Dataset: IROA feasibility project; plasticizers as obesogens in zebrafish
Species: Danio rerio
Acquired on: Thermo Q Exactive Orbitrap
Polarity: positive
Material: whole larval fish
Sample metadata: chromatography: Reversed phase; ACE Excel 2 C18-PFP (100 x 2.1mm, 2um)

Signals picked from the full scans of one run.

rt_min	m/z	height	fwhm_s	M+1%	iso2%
7.38	150.127	1.7e6	3	10	-
7.39	188.039	5.6e6	2	14	-
7.39	176.531	1.2e6	2	12	-
7.39	296.097	1.6e7	2	12	2
7.39	278.088	6.4e6	2	11	1
7.39	318.079	6.2e6	2	13	2
7.39	236.077	5.8e6	2	9	1
7.39	197.045	3.0e6	2	15	-
7.39	83.061	2.6e6	2	5	-
7.39	111.039	1.7e6	2	-	-
7.39	315.071	1.5e6	2	28	-
7.39	185.537	1.5e6	2	14	-
7.39	208.553	6.4e5	2	22	-
7.39	167.526	4.0e5	2	15	-
7.40	380.050	4.5e5	2	15	-
7.40	79.018	1.1e6	15	-	-
7.53	344.226	4.9e5	2	20	2
7.58	171.099	1.5e6	9	8	-
7.58	149.117	8.9e5	10	8	-
7.65	191.089	3.3e7	2	14	-
7.65	83.061	5.1e6	3	6	-
7.65	230.097	3.0e6	2	20	-
7.65	190.083	9.7e5	2	-	-
7.65	147.066	5.3e5	2	8	-
7.65	208.116	1.2e8	2	19	1
7.65	188.070	6.7e6	2	11	-
7.65	238.115	6.0e6	2	-	-
7.65	207.110	3.4e6	2	-	-
7.65	167.012	1.7e6	240	-	-
7.65	423.243	1.3e6	1	20	-
7.65	155.090	9.8e5	2	-	-
7.65	162.110	7.7e5	2	-	-
7.65	132.077	6.5e5	2	-	-
7.65	254.089	5.6e5	2	-	-
7.65	157.063	4.8e5	2	-	-
7.65	154.114	4.4e5	2	-	-
7.65	134.093	4.3e5	2	-	-
7.66	216.133	2.4e8	2	0	-
7.66	199.108	5.9e7	2	0	-
7.66	205.097	2.3e7	2	12	-
7.66	215.130	2.2e7	2	-	-
7.66	198.104	5.6e6	2	-	-
7.66	217.130	1.7e6	2	-	-
7.66	169.125	1.5e6	2	-	-
7.66	139.095	1.5e6	2	-	-
7.66	431.259	1.4e6	2	-	-
7.66	214.127	8.7e5	2	-	-
7.66	141.111	7.9e5	2	-	-
7.66	126.092	6.6e5	2	-	-
7.66	227.079	6.0e5	2	-	-
7.66	237.113	5.5e5	2	-	-
7.66	170.109	5.1e5	2	-	-
7.66	125.083	4.4e5	2	-	-
7.66	220.115	6.0e5	2	21	-
7.66	79.018	2.0e6	5	-	-
7.66	228.133	1.3e6	2	-	-
7.66	70.012	1.1e6	23	-	-
7.67	111.039	2.9e6	4	-	-
7.67	99.531	8.0e6	5	0	3
7.68	100.033	5.9e5	5	-	-
7.68	140.068	1.1e6	45	5	-
7.87	130.159	1.0e6	3	8	-
7.87	138.091	8.0e5	3	9	-
7.90	198.106	2.6e7	2	8	1
7.90	83.061	1.4e6	2	7	-
7.90	180.070	8.6e5	2	16	-
7.90	168.562	7.7e5	2	13	-
7.97	216.138	5.0e5	2	14	-
8.03	155.118	7.9e5	2	8	-
8.12	220.116	1.1e7	2	17	1
8.12	146.093	9.7e5	2	7	-
8.13	228.133	2.5e7	2	-	-
8.13	217.097	2.3e6	2	13	-
8.13	111.039	2.3e6	3	-	-
8.13	83.061	2.2e6	2	6	-
8.13	227.130	2.2e6	2	-	-
8.13	153.111	1.9e6	2	1	-
8.15	79.018	9.0e5	23	-	-
8.18	70.013	1.1e6	29	-	-
8.18	198.209	4.5e5	93	-	-
8.22	132.475	4.4e5	89	-	-
8.34	271.115	5.8e5	2	11	-
8.35	91.027	1.1e6	247	-	-
8.38	90.526	1.7e7	248	-	-
8.41	295.114	4.2e5	3	14	-
8.44	271.115	6.1e5	2	12	-
8.50	171.992	4.5e5	229	-	-
8.51	134.045	3.9e7	2	4	1
8.51	178.035	5.7e6	2	6	1
8.51	256.079	4.9e6	2	10	2
8.51	138.013	4.1e6	2	-	-
8.51	149.521	3.5e6	3	2	3
8.51	116.034	2.4e6	2	4	1
8.51	83.061	2.2e6	2	5	-
8.51	132.029	1.8e6	2	5	-
8.51	88.039	1.6e6	2	3	-
8.51	160.024	1.5e6	2	6	-
8.51	129.007	1.0e6	3	-	-
8.51	197.007	9.5e5	2	-	-
8.51	74.023	5.3e5	2	-	-
8.51	213.018	4.6e5	3	9	-
8.51	116.018	4.6e5	3	-	-
8.51	127.526	4.2e5	3	-	-
8.51	200.017	4.1e5	2	5	-
8.53	283.115	4.6e5	2	13	-
8.53	140.068	6.7e5	89	-	-
8.57	157.085	5.8e5	3	8	-
8.63	92.522	4.4e5	140	-	-
8.66	271.115	5.0e5	2	13	-
8.67	149.045	4.2e5	6	-	-
8.71	111.020	1.0e6	140	-	-
8.72	167.083	6.5e6	2	7	-
8.72	189.065	9.1e5	2	-	-
8.72	139.052	4.1e5	2	15	-
8.74	212.118	4.4e5	2	14	-
8.78	79.018	7.7e5	41	-	-
8.79	163.133	9.1e6	3	9	1
8.79	185.115	8.1e6	4	8	1
8.79	107.070	1.2e6	3	5	-
8.79	180.159	9.5e5	3	8	-
8.83	81.521	3.2e6	74	-	-
8.84	70.013	1.1e6	51	-	-
8.93	271.115	5.1e5	2	11	-
8.93	239.088	6.3e5	3	10	-
9.02	81.521	3.4e6	7	-	-
9.02	110.020	1.5e6	282	-	-
9.08	81.521	3.5e6	5	-	-
9.14	70.013	1.0e6	11	-	-
9.16	81.521	3.2e6	5	-	-
9.22	81.521	3.2e6	5	-	-
9.23	155.059	7.2e5	2	13	-
9.24	171.101	1.0e6	2	10	-
9.24	189.112	5.9e5	2	10	-
9.29	81.521	3.2e6	3	-	-
9.35	183.078	5.1e5	3	6	-
9.35	81.521	3.3e6	5	-	-
9.35	79.018	6.7e5	26	-	-
9.36	101.060	1.6e6	4	8	-
9.36	171.149	7.7e5	3	10	-
9.36	208.154	7.0e5	3	12	-
9.37	191.127	3.5e6	3	11	2
9.37	131.106	5.8e5	7	7	-
9.37	213.109	3.2e6	3	9	1
9.41	70.012	9.6e5	7	-	-
9.41	81.521	3.1e6	1	-	-
9.43	70.013	9.4e5	34	-	-
9.49	81.521	3.0e6	3	-	-
9.58	81.521	3.4e6	4	-	-
9.61	218.211	9.6e5	2	13	-
9.68	81.521	3.3e6	3	-	-
9.72	81.521	3.1e6	1	0	-
9.75	81.521	3.3e6	2	-	-
9.78	233.078	6.7e5	2	13	-
9.79	81.521	3.2e6	3	-	-
9.79	104.030	4.4e5	90	-	-
9.82	81.521	3.4e6	3	-	-
9.88	81.521	3.2e6	2	-	-
9.93	81.521	3.2e6	4	-	-
9.97	81.521	3.1e6	2	-	-
9.99	79.018	5.8e5	22	-	-
10.01	182.081	9.9e7	2	10	1
10.01	165.054	9.8e6	2	9	1
10.01	136.075	7.4e6	2	9	-
10.01	226.070	6.5e6	2	11	2
10.01	304.115	6.2e6	2	16	2
10.01	83.061	5.2e6	3	5	-
10.01	173.539	3.9e6	3	17	-
10.01	180.065	3.9e6	2	10	14
10.01	153.026	3.5e6	3	13	-
10.01	123.044	1.4e6	2	8	-
10.01	245.045	9.6e5	2	23	-
10.01	119.049	7.1e5	2	7	-
10.01	147.044	6.0e5	2	11	21
10.02	162.031	3.7e6	2	13	-
10.02	111.039	3.3e6	4	0	-
10.02	151.544	1.2e6	3	15	-
10.02	223.049	7.6e5	2	21	-
10.02	79.018	6.9e5	4	-	-
10.02	140.036	6.4e5	3	-	-
10.08	81.521	3.3e6	2	-	-
10.08	70.013	8.5e5	36	-	-
10.11	81.521	3.3e6	5	-	-
10.15	102.535	1.5e6	223	-	-
10.17	79.018	4.9e5	14	-	-
10.20	102.034	1.7e7	211	-	-
10.20	94.045	6.9e5	276	-	-
10.30	81.521	3.1e6	4	-	-
10.33	81.521	3.2e6	5	-	-
10.46	81.521	2.9e6	6	-	-
10.46	122.547	1.2e6	83	-	-
10.54	81.521	2.9e6	4	-	-
10.58	244.190	2.2e6	2	14	1
10.58	226.180	1.0e6	2	14	-
10.58	140.068	6.4e5	83	-	-
10.58	266.172	5.1e5	2	14	-
10.60	427.264	3.9e5	3	24	4
10.62	70.013	6.9e5	10	-	-
10.63	81.521	2.7e6	3	-	-
10.64	227.164	6.1e5	2	14	-
10.66	81.521	2.8e6	6	-	-
